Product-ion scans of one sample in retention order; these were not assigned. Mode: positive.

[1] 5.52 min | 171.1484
peak_mz: [83.085, 89.071, 171.148]
ab: [110, 704, 999]

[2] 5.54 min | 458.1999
peak_mz: [87.044, 99.044, 117.054, 243.101, 285.111, 303.121, 317.136, 345.132, 363.104, 363.143, 377.158, 391.138, 405.147, 423.165]
ab: [402, 930, 999, 416, 410, 491, 366, 685, 390, 651, 666, 470, 565, 862]

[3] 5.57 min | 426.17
peak_mz: [243.100, 285.111, 303.121, 313.142, 331.115, 331.153, 345.136, 345.165, 359.110, 373.164, 377.119, 391.136, 391.175, 409.139]
ab: [430, 418, 444, 466, 625, 502, 479, 503, 473, 808, 414, 999, 962, 440]

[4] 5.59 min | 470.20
peak_mz: [173.095, 231.100, 243.100, 269.116, 283.131, 315.120, 329.136, 357.131, 375.144, 389.156, 407.169, 417.145, 417.190, 435.162]
ab: [497, 508, 497, 526, 523, 496, 677, 759, 763, 811, 584, 603, 576, 999]

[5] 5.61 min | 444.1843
peak_mz: [285.110, 289.105, 321.131, 331.116, 331.152, 349.127, 359.109, 363.142, 377.121, 381.152, 391.132, 391.180, 409.143, 409.186]
ab: [383, 373, 410, 560, 412, 654, 416, 500, 581, 420, 539, 440, 999, 398]

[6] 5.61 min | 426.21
peak_mz: [285.110, 299.126, 303.121, 313.142, 331.115, 345.136, 345.163, 349.127, 363.139, 373.163, 377.119, 391.136, 391.174, 409.143]
ab: [408, 390, 422, 397, 536, 503, 480, 365, 459, 763, 400, 999, 947, 552]

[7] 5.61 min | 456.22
peak_mz: [301.105, 301.141, 315.157, 329.137, 333.132, 343.116, 343.147, 347.147, 361.126, 375.141, 389.115, 403.177, 421.140, 421.187]
ab: [437, 452, 439, 431, 424, 491, 544, 426, 657, 529, 422, 784, 999, 632]

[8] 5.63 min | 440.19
peak_mz: [271.133, 299.126, 313.142, 327.121, 331.152, 345.132, 359.147, 377.158, 387.137, 387.184, 391.135, 405.150, 405.192, 423.162]
ab: [372, 391, 324, 404, 334, 476, 454, 436, 440, 537, 362, 999, 459, 601]

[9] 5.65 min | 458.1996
peak_mz: [103.039, 257.116, 299.127, 303.121, 317.136, 345.132, 363.105, 363.143, 373.126, 377.158, 391.137, 405.149, 409.149, 423.164]
ab: [429, 442, 412, 523, 441, 733, 454, 733, 458, 502, 751, 646, 530, 999]

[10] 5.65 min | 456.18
peak_mz: [273.110, 283.095, 315.121, 333.131, 343.116, 343.153, 361.126, 375.181, 389.119, 393.149, 403.178, 407.130, 421.138, 421.186]
ab: [413, 460, 449, 454, 422, 509, 695, 455, 518, 601, 677, 495, 999, 727]

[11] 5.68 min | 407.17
peak_mz: [135.080, 215.106, 269.116, 287.126, 297.109, 301.105, 311.126, 315.121, 329.137, 347.148, 361.163, 389.154, 389.204, 407.169]
ab: [270, 268, 264, 242, 263, 272, 254, 288, 319, 241, 293, 527, 325, 999]

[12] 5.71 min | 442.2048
peak_mz: [273.110, 287.126, 301.142, 329.137, 347.110, 347.148, 357.132, 361.126, 361.164, 375.144, 379.179, 389.159, 407.129, 407.172]
ab: [401, 467, 457, 505, 449, 720, 413, 445, 528, 469, 417, 527, 549, 999]

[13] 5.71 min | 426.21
peak_mz: [313.142, 317.136, 331.116, 331.152, 345.168, 349.126, 359.148, 363.140, 373.123, 373.165, 391.136, 391.175, 409.140, 409.186]
ab: [407, 413, 526, 409, 499, 412, 420, 551, 473, 750, 975, 999, 599, 434]

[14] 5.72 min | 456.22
peak_mz: [273.111, 315.120, 329.137, 333.132, 343.120, 343.150, 361.126, 375.140, 389.118, 389.165, 403.178, 407.129, 421.140, 421.187]
ab: [480, 475, 468, 412, 483, 472, 686, 429, 551, 450, 714, 585, 999, 684]

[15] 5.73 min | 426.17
peak_mz: [285.110, 313.141, 317.137, 331.115, 331.153, 345.168, 359.110, 363.141, 373.163, 377.116, 391.136, 391.174, 409.140, 409.193]
ab: [398, 467, 404, 519, 538, 589, 497, 500, 845, 411, 898, 999, 484, 435]

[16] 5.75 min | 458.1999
peak_mz: [117.054, 189.090, 285.111, 289.106, 299.126, 303.121, 317.137, 345.132, 363.144, 377.158, 391.137, 395.171, 405.149, 423.162]
ab: [877, 382, 381, 426, 418, 472, 527, 433, 663, 515, 542, 393, 665, 999]

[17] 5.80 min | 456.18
peak_mz: [315.121, 329.137, 343.116, 343.147, 347.148, 361.125, 361.162, 375.140, 389.162, 393.150, 403.128, 403.178, 421.137, 421.192]
ab: [681, 631, 563, 541, 525, 817, 553, 708, 631, 757, 530, 599, 751, 999]

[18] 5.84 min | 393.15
peak_mz: [147.080, 173.096, 199.111, 227.106, 241.122, 255.101, 269.117, 297.111, 315.121, 315.157, 361.127, 375.140, 375.180, 393.152]
ab: [288, 281, 305, 316, 474, 301, 375, 292, 497, 286, 390, 475, 306, 999]

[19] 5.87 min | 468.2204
peak_mz: [281.115, 295.131, 327.158, 337.142, 355.153, 373.166, 387.181, 401.163, 405.145, 415.177, 421.248, 433.133, 433.191, 451.197]
ab: [408, 418, 461, 424, 599, 526, 577, 498, 542, 707, 729, 551, 999, 413]

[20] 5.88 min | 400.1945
peak_mz: [245.116, 259.131, 277.142, 287.126, 305.100, 305.136, 319.152, 333.132, 337.162, 347.147, 351.142, 365.120, 365.158, 383.170]
ab: [399, 318, 334, 534, 479, 680, 539, 476, 361, 591, 444, 396, 999, 410]

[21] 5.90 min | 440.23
peak_mz: [285.111, 299.126, 327.120, 327.158, 345.132, 359.147, 373.125, 377.158, 387.137, 387.183, 391.136, 405.148, 405.191, 423.159]
ab: [420, 462, 386, 441, 589, 388, 461, 416, 388, 435, 411, 999, 551, 504]

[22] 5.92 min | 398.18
peak_mz: [257.117, 275.126, 285.144, 303.121, 317.137, 331.116, 335.147, 345.131, 345.168, 349.127, 363.142, 363.180, 381.150, 381.198]
ab: [301, 297, 288, 468, 380, 365, 400, 341, 469, 679, 999, 719, 551, 315]

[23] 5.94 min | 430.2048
peak_mz: [275.126, 289.105, 307.116, 317.137, 321.132, 335.116, 335.145, 345.132, 349.127, 363.143, 377.158, 381.111, 395.123, 395.174]
ab: [585, 531, 555, 879, 584, 582, 665, 627, 620, 722, 790, 557, 725, 999]

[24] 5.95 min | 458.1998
peak_mz: [133.086, 189.090, 289.106, 303.121, 317.137, 331.116, 345.132, 359.148, 363.143, 377.159, 391.135, 395.173, 405.148, 423.160]
ab: [599, 459, 457, 566, 547, 553, 675, 494, 947, 735, 758, 464, 732, 999]

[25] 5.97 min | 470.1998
peak_mz: [227.106, 315.120, 329.137, 343.116, 357.132, 375.142, 389.157, 403.135, 407.170, 417.143, 417.198, 421.149, 435.157, 435.206]
ab: [417, 482, 505, 387, 770, 749, 461, 528, 450, 505, 562, 421, 999, 520]

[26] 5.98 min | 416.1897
peak_mz: [173.095, 215.105, 219.100, 261.111, 289.105, 303.121, 307.116, 321.131, 331.115, 335.148, 349.126, 363.142, 367.137, 381.153]
ab: [420, 419, 446, 456, 479, 627, 453, 770, 399, 402, 899, 624, 649, 999]

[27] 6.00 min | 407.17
peak_mz: [119.085, 173.096, 175.074, 269.117, 283.131, 297.111, 301.141, 311.126, 329.137, 343.153, 347.148, 375.141, 389.157, 407.171]
ab: [319, 342, 360, 463, 440, 326, 356, 445, 474, 352, 337, 367, 527, 999]

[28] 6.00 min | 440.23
peak_mz: [299.126, 317.136, 327.121, 345.132, 359.146, 359.185, 363.142, 377.154, 387.136, 387.182, 391.137, 405.144, 405.198, 423.156]
ab: [630, 445, 530, 748, 508, 466, 517, 556, 532, 705, 515, 999, 910, 554]

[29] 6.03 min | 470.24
peak_mz: [135.080, 311.125, 315.121, 329.137, 357.131, 375.140, 389.154, 403.134, 407.167, 417.141, 417.189, 421.144, 435.155, 435.205]
ab: [460, 479, 480, 528, 566, 715, 669, 734, 455, 565, 717, 526, 999, 507]

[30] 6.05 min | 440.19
peak_mz: [285.146, 327.120, 327.157, 345.131, 345.169, 359.147, 373.166, 377.156, 387.136, 387.183, 391.135, 405.145, 405.198, 423.161]
ab: [489, 589, 474, 790, 476, 515, 500, 702, 579, 653, 493, 999, 962, 553]

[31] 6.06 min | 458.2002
peak_mz: [167.070, 243.101, 299.126, 303.121, 317.137, 331.116, 345.131, 363.143, 373.125, 377.157, 391.138, 405.146, 409.148, 423.163]
ab: [414, 403, 419, 585, 556, 527, 678, 716, 437, 470, 806, 619, 527, 999]

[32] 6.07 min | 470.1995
peak_mz: [189.091, 297.111, 329.137, 357.132, 357.168, 375.143, 385.167, 389.157, 403.134, 403.184, 407.170, 417.151, 417.190, 435.158]
ab: [390, 389, 488, 547, 496, 638, 412, 555, 510, 384, 388, 514, 463, 999]

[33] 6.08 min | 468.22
peak_mz: [135.080, 313.141, 341.137, 345.132, 355.153, 369.169, 373.125, 373.166, 387.179, 401.163, 415.174, 433.132, 433.192, 451.196]
ab: [384, 481, 420, 413, 585, 470, 419, 512, 771, 541, 828, 543, 999, 411]

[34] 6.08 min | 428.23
peak_mz: [287.126, 291.121, 305.136, 315.120, 315.157, 333.132, 347.147, 361.126, 365.158, 375.139, 375.183, 379.137, 393.148, 393.198]
ab: [541, 457, 463, 677, 474, 955, 556, 658, 700, 605, 481, 706, 999, 768]

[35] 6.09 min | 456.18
peak_mz: [301.105, 315.120, 343.116, 343.153, 347.148, 361.125, 361.164, 389.116, 389.163, 393.150, 403.176, 407.127, 421.135, 421.192]
ab: [479, 519, 463, 711, 520, 679, 547, 494, 578, 470, 731, 545, 707, 999]

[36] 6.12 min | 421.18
peak_mz: [107.085, 157.101, 161.095, 173.096, 189.090, 283.131, 297.146, 311.127, 315.121, 343.116, 343.152, 361.163, 371.148, 403.175]
ab: [599, 533, 583, 541, 642, 757, 619, 650, 552, 542, 716, 534, 682, 999]

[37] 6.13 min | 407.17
peak_mz: [85.076, 173.095, 197.095, 199.111, 269.116, 269.152, 283.131, 301.142, 311.126, 329.136, 375.140, 389.153, 389.195, 407.167]
ab: [714, 305, 290, 303, 430, 294, 443, 399, 386, 475, 356, 423, 311, 999]

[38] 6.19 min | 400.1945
peak_mz: [89.059, 245.116, 259.132, 287.126, 291.122, 305.136, 319.152, 323.148, 333.131, 337.163, 347.147, 351.143, 365.157, 383.171]
ab: [502, 416, 339, 466, 294, 679, 460, 358, 601, 376, 493, 465, 999, 406]

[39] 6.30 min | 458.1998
peak_mz: [285.110, 289.105, 303.121, 317.137, 331.115, 345.131, 345.168, 363.142, 373.125, 377.159, 391.136, 405.147, 409.147, 423.158]
ab: [495, 460, 406, 533, 461, 377, 375, 748, 403, 500, 720, 480, 414, 999]

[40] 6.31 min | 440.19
peak_mz: [299.126, 303.121, 317.137, 327.157, 345.132, 345.169, 359.184, 373.123, 373.167, 377.155, 387.182, 405.145, 405.198, 423.157]
ab: [453, 453, 459, 434, 603, 503, 511, 490, 454, 482, 693, 999, 947, 554]

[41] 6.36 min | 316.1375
peak_mz: [138.054, 152.070, 154.086, 164.070, 166.049, 168.101, 210.112, 226.107, 238.106, 242.101, 256.117, 270.132, 272.112, 316.138]
ab: [119, 72, 139, 175, 143, 61, 331, 213, 71, 77, 999, 236, 237, 296]

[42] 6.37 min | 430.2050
peak_mz: [117.054, 229.121, 261.111, 275.126, 303.121, 317.136, 321.132, 335.110, 335.149, 349.127, 363.143, 377.158, 381.153, 395.170]
ab: [466, 437, 468, 517, 609, 493, 445, 530, 730, 460, 694, 495, 539, 999]

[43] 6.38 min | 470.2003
peak_mz: [173.096, 315.121, 329.136, 329.172, 343.153, 357.132, 357.168, 361.127, 375.141, 393.152, 403.175, 417.197, 435.156, 435.206]
ab: [355, 378, 512, 375, 372, 423, 525, 371, 561, 382, 366, 519, 999, 390]

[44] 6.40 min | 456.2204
peak_mz: [117.054, 283.132, 301.105, 329.136, 343.115, 343.153, 361.163, 371.148, 389.115, 389.161, 403.175, 407.125, 421.142, 421.189]
ab: [506, 514, 575, 522, 485, 653, 670, 498, 513, 611, 875, 486, 480, 999]

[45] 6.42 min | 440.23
peak_mz: [271.132, 299.126, 317.137, 327.120, 327.158, 345.135, 345.163, 359.185, 363.141, 377.157, 387.179, 405.143, 405.196, 423.201]
ab: [451, 486, 528, 500, 541, 676, 658, 467, 449, 624, 699, 881, 999, 453]

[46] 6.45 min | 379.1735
peak_mz: [213.126, 227.106, 241.121, 255.137, 259.132, 269.115, 283.132, 301.105, 301.141, 315.156, 319.152, 329.137, 361.162, 379.174]
ab: [528, 449, 709, 436, 531, 492, 533, 473, 787, 440, 478, 489, 783, 999]

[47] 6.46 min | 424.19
peak_mz: [269.116, 283.131, 301.141, 311.126, 329.137, 343.155, 347.148, 357.131, 361.163, 371.184, 375.142, 389.154, 389.197, 407.166]
ab: [463, 664, 459, 680, 807, 494, 455, 456, 504, 577, 470, 976, 961, 999]

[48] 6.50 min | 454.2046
peak_mz: [299.126, 313.141, 341.136, 359.147, 373.162, 387.140, 387.187, 391.174, 401.149, 401.201, 405.152, 419.161, 419.208, 437.177]
ab: [418, 550, 637, 500, 521, 629, 409, 639, 459, 512, 579, 999, 614, 567]

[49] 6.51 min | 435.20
peak_mz: [107.085, 109.064, 121.064, 135.079, 151.075, 163.074, 187.111, 297.109, 297.146, 311.162, 339.158, 385.163, 403.174, 417.189]
ab: [711, 855, 747, 999, 666, 669, 759, 669, 949, 693, 870, 818, 669, 792]

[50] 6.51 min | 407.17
peak_mz: [227.105, 241.121, 255.138, 269.116, 283.131, 287.127, 301.142, 311.126, 329.137, 329.174, 347.147, 357.133, 389.193, 407.165]
ab: [250, 235, 242, 237, 287, 255, 326, 256, 378, 269, 273, 239, 332, 999]

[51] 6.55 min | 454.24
peak_mz: [299.126, 313.142, 327.121, 341.136, 359.147, 373.163, 387.140, 391.174, 401.152, 401.202, 405.153, 419.163, 419.208, 437.177]
ab: [537, 486, 490, 529, 881, 524, 940, 865, 556, 513, 623, 999, 714, 841]

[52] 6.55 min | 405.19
peak_mz: [135.080, 239.105, 285.111, 285.147, 299.163, 309.146, 327.157, 341.174, 345.132, 355.152, 359.184, 373.125, 387.178, 405.196]
ab: [278, 298, 294, 340, 332, 288, 404, 267, 328, 275, 283, 283, 459, 999]

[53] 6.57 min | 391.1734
peak_mz: [149.023, 239.105, 253.121, 271.132, 285.116, 285.146, 299.126, 313.141, 331.152, 341.137, 359.147, 373.163, 373.201, 391.173]
ab: [873, 278, 347, 362, 301, 296, 272, 495, 293, 258, 310, 629, 309, 999]

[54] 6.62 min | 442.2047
peak_mz: [115.075, 117.054, 170.117, 287.126, 301.141, 319.153, 329.137, 347.147, 361.163, 375.142, 389.152, 389.200, 393.154, 407.167]
ab: [587, 619, 479, 448, 462, 516, 541, 999, 482, 698, 494, 475, 612, 992]

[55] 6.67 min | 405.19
peak_mz: [189.090, 225.127, 253.121, 267.137, 285.147, 309.147, 313.142, 327.121, 327.158, 355.153, 369.168, 373.164, 387.180, 405.192]
ab: [275, 263, 239, 273, 259, 255, 266, 340, 311, 315, 255, 262, 370, 999]

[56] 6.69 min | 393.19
peak_mz: [135.080, 163.075, 241.121, 269.152, 273.111, 287.126, 287.163, 301.105, 301.141, 315.157, 343.153, 361.128, 361.164, 375.181]
ab: [577, 538, 604, 561, 554, 566, 523, 492, 493, 999, 478, 522, 478, 961]

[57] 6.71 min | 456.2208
peak_mz: [203.106, 255.137, 301.141, 315.120, 343.153, 347.147, 361.125, 361.163, 375.178, 389.161, 403.171, 407.177, 421.141, 421.188]
ab: [433, 462, 417, 430, 794, 564, 586, 640, 422, 559, 701, 438, 441, 999]

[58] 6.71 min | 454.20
peak_mz: [271.132, 299.126, 327.157, 331.152, 341.174, 359.147, 359.185, 387.140, 391.173, 401.199, 405.151, 419.159, 419.216, 437.174]
ab: [460, 693, 796, 492, 620, 653, 454, 554, 512, 977, 734, 954, 999, 628]

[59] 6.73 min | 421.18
peak_mz: [119.085, 151.075, 159.080, 177.091, 193.085, 199.111, 283.132, 297.147, 311.126, 315.158, 325.142, 343.154, 389.157, 403.174]
ab: [880, 898, 747, 771, 724, 796, 753, 987, 823, 725, 947, 999, 790, 946]

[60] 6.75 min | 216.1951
peak_mz: [81.070, 83.085, 93.070, 95.085, 97.064, 97.101, 107.085, 111.080, 121.101, 125.096, 163.147, 181.158, 198.184, 216.195]
ab: [318, 454, 137, 186, 172, 365, 304, 176, 246, 139, 999, 517, 254, 121]

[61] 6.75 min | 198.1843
peak_mz: [81.070, 83.085, 91.054, 95.085, 97.065, 97.101, 107.085, 111.080, 114.091, 121.100, 125.096, 163.148, 181.158, 198.184]
ab: [320, 660, 935, 225, 224, 513, 299, 231, 101, 335, 160, 999, 566, 947]

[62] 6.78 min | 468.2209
peak_mz: [227.106, 313.141, 327.157, 355.152, 359.147, 373.164, 383.146, 387.179, 401.159, 405.190, 415.165, 419.173, 433.185, 451.199]
ab: [396, 540, 423, 594, 450, 701, 396, 613, 664, 399, 504, 619, 999, 704]

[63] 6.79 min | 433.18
peak_mz: [93.069, 99.044, 107.085, 159.080, 161.095, 173.095, 213.125, 295.132, 337.141, 355.153, 383.147, 415.169, 415.212, 433.185]
ab: [177, 196, 222, 160, 176, 165, 159, 182, 214, 188, 176, 186, 212, 999]

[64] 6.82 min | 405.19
peak_mz: [109.065, 119.085, 135.080, 157.101, 211.111, 253.121, 257.116, 267.137, 327.122, 327.158, 355.152, 387.141, 387.180, 405.194]
ab: [238, 255, 273, 261, 250, 262, 254, 260, 287, 366, 247, 243, 568, 999]

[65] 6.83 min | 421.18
peak_mz: [109.064, 145.101, 159.080, 161.096, 201.090, 213.090, 269.115, 283.131, 297.147, 343.153, 371.148, 389.156, 403.170, 421.184]
ab: [239, 203, 219, 205, 213, 228, 227, 311, 269, 324, 258, 318, 365, 999]

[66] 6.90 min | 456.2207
peak_mz: [95.085, 135.080, 189.090, 259.132, 301.141, 315.158, 343.153, 361.163, 375.183, 379.174, 389.160, 403.172, 421.187, 439.201]
ab: [361, 360, 356, 372, 410, 419, 479, 800, 450, 380, 582, 513, 999, 447]

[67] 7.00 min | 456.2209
peak_mz: [117.054, 283.132, 319.152, 329.137, 343.152, 347.148, 361.126, 361.165, 371.147, 375.179, 389.159, 403.171, 407.174, 421.184]
ab: [586, 456, 515, 406, 629, 473, 447, 760, 416, 517, 783, 577, 764, 999]

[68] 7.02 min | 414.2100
peak_mz: [203.106, 259.132, 277.142, 287.126, 301.141, 305.136, 319.152, 329.137, 347.148, 351.179, 361.161, 365.159, 379.176, 397.186]
ab: [441, 491, 586, 457, 697, 423, 795, 587, 854, 423, 481, 771, 999, 653]

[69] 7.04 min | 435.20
peak_mz: [107.085, 119.085, 151.075, 161.096, 201.090, 255.137, 283.131, 297.147, 315.121, 357.168, 375.181, 385.164, 403.179, 417.188]
ab: [597, 662, 592, 651, 554, 611, 564, 819, 551, 999, 574, 557, 875, 801]

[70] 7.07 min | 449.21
peak_mz: [107.085, 109.064, 123.080, 135.080, 163.075, 165.090, 177.091, 189.090, 269.116, 311.126, 353.173, 371.147, 371.185, 431.164]
ab: [945, 995, 808, 909, 806, 815, 783, 831, 853, 775, 999, 814, 765, 871]

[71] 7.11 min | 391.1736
peak_mz: [141.054, 149.023, 171.116, 187.111, 189.127, 223.111, 253.121, 267.137, 269.116, 287.126, 347.184, 373.161, 373.203, 391.173]
ab: [455, 475, 237, 183, 431, 211, 172, 180, 532, 773, 247, 277, 196, 999]

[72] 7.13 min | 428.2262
peak_mz: [245.116, 273.147, 287.126, 301.141, 315.157, 333.134, 333.166, 343.153, 361.125, 361.163, 375.179, 379.135, 393.144, 393.193]
ab: [544, 636, 628, 647, 688, 584, 595, 598, 516, 942, 906, 629, 559, 999]

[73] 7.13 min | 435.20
peak_mz: [93.070, 109.064, 119.085, 133.101, 149.095, 227.105, 297.148, 315.158, 339.158, 343.152, 357.168, 385.163, 417.190, 435.206]
ab: [330, 310, 300, 321, 299, 317, 342, 324, 312, 294, 415, 285, 409, 999]

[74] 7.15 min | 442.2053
peak_mz: [175.075, 287.127, 301.141, 315.121, 329.136, 347.147, 361.162, 375.138, 379.173, 389.148, 389.195, 393.150, 407.164, 407.207]
ab: [398, 464, 508, 401, 635, 578, 438, 756, 484, 447, 405, 688, 999, 449]

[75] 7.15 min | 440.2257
peak_mz: [115.075, 117.090, 313.142, 327.157, 345.132, 345.168, 355.153, 373.165, 377.199, 387.178, 391.131, 391.180, 405.143, 405.195]
ab: [618, 642, 456, 742, 503, 796, 473, 807, 478, 676, 503, 490, 730, 999]

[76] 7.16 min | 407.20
peak_mz: [109.064, 135.080, 149.096, 241.121, 269.116, 297.147, 311.163, 315.121, 329.138, 357.169, 375.143, 389.157, 389.199, 389.316]
ab: [719, 684, 654, 679, 841, 682, 722, 722, 999, 836, 702, 756, 904, 725]

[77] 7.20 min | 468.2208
peak_mz: [107.085, 313.141, 327.158, 341.137, 355.152, 373.163, 387.179, 391.174, 401.158, 405.189, 415.164, 419.169, 433.178, 433.227]
ab: [364, 367, 447, 410, 385, 713, 391, 354, 610, 375, 414, 552, 999, 430]

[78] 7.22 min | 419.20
peak_mz: [107.085, 109.065, 135.080, 149.096, 189.091, 313.142, 323.163, 327.121, 327.158, 341.136, 341.174, 369.168, 387.180, 401.198]
ab: [592, 585, 665, 616, 597, 621, 705, 663, 873, 725, 810, 663, 781, 999]

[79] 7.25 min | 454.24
peak_mz: [299.126, 313.142, 327.121, 359.147, 359.184, 373.162, 373.203, 387.141, 387.184, 391.172, 401.196, 405.148, 419.154, 419.213]
ab: [506, 447, 404, 692, 465, 425, 560, 426, 713, 468, 641, 482, 595, 999]

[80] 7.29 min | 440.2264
peak_mz: [115.075, 257.116, 281.152, 285.147, 317.137, 327.158, 345.169, 359.185, 363.180, 373.165, 387.177, 391.176, 405.192, 423.207]
ab: [573, 466, 475, 526, 476, 608, 786, 618, 483, 646, 520, 588, 999, 473]

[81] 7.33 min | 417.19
peak_mz: [107.085, 119.085, 135.080, 161.096, 187.111, 199.111, 297.147, 311.162, 339.158, 353.174, 357.170, 385.164, 399.218, 417.189]
ab: [213, 172, 190, 111, 200, 181, 187, 165, 210, 168, 156, 228, 218, 999]

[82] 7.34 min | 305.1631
peak_mz: [245.115, 262.108, 275.117, 289.131, 290.140, 305.163]
ab: [5, 6, 115, 9, 114, 999]

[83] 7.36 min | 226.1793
peak_mz: [81.070, 83.085, 93.070, 95.085, 97.101, 107.085, 121.101, 162.007, 163.148, 180.174, 181.158, 198.184, 208.169, 226.179]
ab: [211, 186, 91, 182, 125, 155, 142, 126, 316, 723, 118, 84, 98, 999]

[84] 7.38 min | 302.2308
peak_mz: [81.070, 83.085, 95.085, 97.101, 109.101, 119.085, 133.101, 175.147, 189.127, 193.158, 210.185, 217.121, 228.195, 285.204]
ab: [256, 296, 625, 235, 364, 242, 216, 724, 195, 396, 696, 370, 999, 380]

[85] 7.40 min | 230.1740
peak_mz: [93.069, 97.064, 107.085, 135.116, 152.143, 153.127, 163.111, 170.153, 180.137, 198.148]
ab: [55, 57, 71, 305, 166, 215, 64, 61, 61, 999]

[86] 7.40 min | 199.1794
peak_mz: [83.085, 100.075, 117.102, 199.179]
ab: [106, 767, 62, 999]

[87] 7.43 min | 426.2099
peak_mz: [271.132, 285.147, 299.126, 303.157, 313.142, 331.153, 349.163, 359.147, 363.179, 373.162, 373.200, 377.158, 391.171, 409.184]
ab: [494, 496, 475, 473, 550, 868, 508, 694, 627, 430, 436, 833, 999, 640]

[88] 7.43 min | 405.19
peak_mz: [95.085, 135.080, 241.122, 285.147, 289.176, 299.162, 313.141, 327.157, 331.189, 342.203, 373.165, 387.176, 387.217, 405.191]
ab: [213, 211, 227, 333, 359, 223, 261, 205, 361, 309, 281, 308, 230, 999]

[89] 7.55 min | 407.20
peak_mz: [109.064, 119.085, 213.127, 255.136, 269.152, 287.126, 311.162, 315.157, 329.136, 329.172, 357.168, 375.178, 389.156, 389.196]
ab: [587, 560, 672, 589, 896, 576, 963, 639, 647, 999, 809, 666, 624, 786]

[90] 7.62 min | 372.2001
peak_mz: [209.116, 213.127, 217.122, 231.137, 259.132, 273.147, 277.142, 291.157, 301.142, 305.137, 319.153, 337.163, 354.171, 355.175]
ab: [62, 112, 80, 122, 193, 253, 918, 97, 95, 75, 253, 999, 65, 114]

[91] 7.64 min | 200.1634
peak_mz: [81.070, 85.065, 91.054, 95.085, 97.064, 99.080, 105.069, 119.085, 121.101, 123.116, 147.116, 165.127, 183.137, 200.164]
ab: [999, 532, 96, 931, 88, 102, 151, 144, 135, 177, 624, 455, 229, 98]

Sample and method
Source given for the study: environmental samples
MS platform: Q Exactive
Study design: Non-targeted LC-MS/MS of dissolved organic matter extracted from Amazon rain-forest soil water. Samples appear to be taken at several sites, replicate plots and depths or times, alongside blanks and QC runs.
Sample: setting: Amazon rain-forest soil; extract: solid phase extraction (PPL), methanol; material: soil dissolved organic matter; method: C18 reverse phase, positive mode, Q Exactive
Project: Soil DOM
Keywords: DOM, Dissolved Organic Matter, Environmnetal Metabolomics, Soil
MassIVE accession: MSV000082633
